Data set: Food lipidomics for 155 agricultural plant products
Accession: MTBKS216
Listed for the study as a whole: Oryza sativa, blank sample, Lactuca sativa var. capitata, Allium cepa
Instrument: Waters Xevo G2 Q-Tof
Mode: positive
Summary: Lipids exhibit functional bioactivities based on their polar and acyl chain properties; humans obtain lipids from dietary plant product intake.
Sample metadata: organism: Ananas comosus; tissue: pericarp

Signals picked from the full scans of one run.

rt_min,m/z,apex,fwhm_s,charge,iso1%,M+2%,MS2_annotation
8.61,836.769,2.3e3,11,1,50,-,
8.62,900.797,4.1e4,9,1,64,23,C57H106NO6+
8.62,942.834,5.9e3,9,1,52,-,
8.62,941.829,4.8e3,9,-,-,-,
8.65,658.645,6.4e3,5,1,57,13,
8.65,386.401,1.7e3,5,-,-,-,
8.66,905.756,2.1e3,7,-,-,-,
8.70,941.819,4.2e3,3,-,-,-,
8.71,862.782,5.3e3,6,1,56,15,
8.72,926.813,8.7e3,6,1,66,-,
8.76,850.789,1.7e3,1,-,-,-,
8.76,888.796,5.0e3,4,1,54,19,
8.78,866.810,1.8e3,3,-,-,-,
8.79,824.765,1.1e4,5,1,51,18,
8.82,952.849,5.1e3,12,1,78,-,
8.84,850.780,2.0e4,6,1,61,23,
8.84,891.808,3.2e3,7,-,-,-,
8.86,892.818,3.6e3,7,1,52,-,
8.90,881.749,2.3e3,5,1,51,-,
8.90,879.806,2.1e3,6,1,22,-,
8.91,876.796,3.3e4,7,1,60,21,TG 52:2; C55H102O6 [M+NH4]+
8.91,917.826,5.0e3,8,1,92,-,
8.91,914.812,1.7e3,7,1,47,-,
8.92,672.658,1.7e3,7,-,-,-,
8.96,907.759,1.7e3,6,1,40,-,
8.99,944.850,4.0e3,7,1,44,-,
8.99,943.841,3.9e3,9,-,-,-,
8.99,802.741,1.8e3,5,1,44,-,
9.00,902.813,2.5e4,9,1,64,24,TG 54:3; C57H104O6 [M+NH4]+
9.04,692.632,4.4e3,5,1,46,-,
9.04,397.381,2.3e3,6,1,42,-,
9.06,693.631,1.8e3,3,-,-,-,
9.08,864.793,2.5e3,5,1,60,-,
9.13,930.839,2.3e3,5,-,-,-,
9.14,928.828,7.7e3,6,1,71,-,
9.16,970.871,1.7e3,5,-,-,-,
9.17,391.283,1.8e3,25,-,-,-,
9.18,890.813,2.6e3,8,-,-,-,
9.24,383.367,1.7e3,6,-,-,-,
9.24,980.884,2.3e3,6,-,-,-,
9.24,680.633,1.8e3,7,-,-,-,
9.25,852.799,2.8e3,3,-,-,-,
9.26,1237.050,6.8e3,5,1,84,40,
9.26,916.835,1.8e3,6,1,67,-,
9.27,981.883,2.0e3,2,1,24,-,
9.31,878.815,1.1e4,5,1,53,22,C55H108NO6+
9.31,920.849,1.8e3,4,-,-,-,
9.33,906.833,1.7e3,3,-,-,-,
9.36,904.833,1.0e4,8,1,61,-,TG 54:2; C57H106O6 [M+NH4]+
9.40,695.653,5.6e3,7,-,-,-,
9.40,931.858,1.8e3,2,-,-,-,
9.41,694.649,1.1e4,6,-,-,-,C47H84NO2+
9.41,398.383,2.4e3,4,-,-,-,
9.41,391.284,1.8e3,23,-,-,-,
9.43,397.382,8.3e3,6,1,33,-,
9.43,682.651,1.9e3,6,-,-,-,
9.47,830.775,3.7e3,5,1,66,23,
9.48,930.848,5.5e3,6,1,68,27,
9.62,386.398,1.7e3,5,-,-,-,
9.66,696.663,3.0e3,5,-,-,-,
9.66,1265.087,2.9e3,6,1,81,-,
9.75,950.856,2.1e3,5,1,53,15,
9.76,908.821,9.4e3,6,1,85,28,
9.76,949.848,2.0e3,6,-,-,-,
9.77,922.802,2.4e3,4,1,68,-,
9.77,906.858,2.0e3,2,-,-,-,
9.79,907.850,1.8e3,6,-,-,-,
9.79,982.879,2.2e3,6,1,98,-,
9.80,906.848,2.8e3,6,-,-,-,
9.88,397.381,1.8e3,2,-,-,-,
9.89,932.869,2.8e3,3,-,-,-,
9.90,391.283,1.8e3,18,1,35,-,
9.91,932.859,2.5e3,7,-,-,-,
10.05,910.829,3.5e3,2,-,-,-,
10.08,1293.116,3.8e3,5,1,92,40,
10.09,911.840,9.2e3,5,1,29,8,
10.09,951.862,2.0e3,6,1,82,-,
10.10,952.887,1.7e3,3,-,-,-,
10.12,910.836,1.3e4,6,-,-,-,
10.13,985.897,2.0e3,5,-,-,-,
10.14,984.895,2.5e3,6,-,-,-,
10.24,391.283,2.3e3,6,-,-,-,
10.27,951.833,1.7e3,3,-,-,-,
10.28,950.847,2.1e3,3,-,-,-,
10.28,950.828,1.9e3,6,-,-,-,
10.41,960.894,1.9e3,4,-,-,-,
10.48,886.835,5.5e3,5,1,76,-,
10.48,1321.142,8.9e3,5,1,107,48,
10.48,912.851,7.3e3,5,1,79,26,
10.71,874.834,2.4e3,6,1,66,-,
10.89,391.284,2.3e3,38,1,27,-,
10.97,914.865,2.2e3,6,1,73,-,
11.24,391.283,1.9e3,10,-,-,-,
11.35,391.285,2.0e3,9,-,-,-,
11.58,942.897,2.7e3,6,1,85,-,
11.62,391.284,1.8e3,8,1,32,-,
11.64,391.287,2.0e3,3,-,-,-,
11.96,930.897,1.8e3,5,-,-,-,
12.44,391.284,2.1e3,28,-,-,-,
13.40,144.983,2.0e3,5,-,-,-,
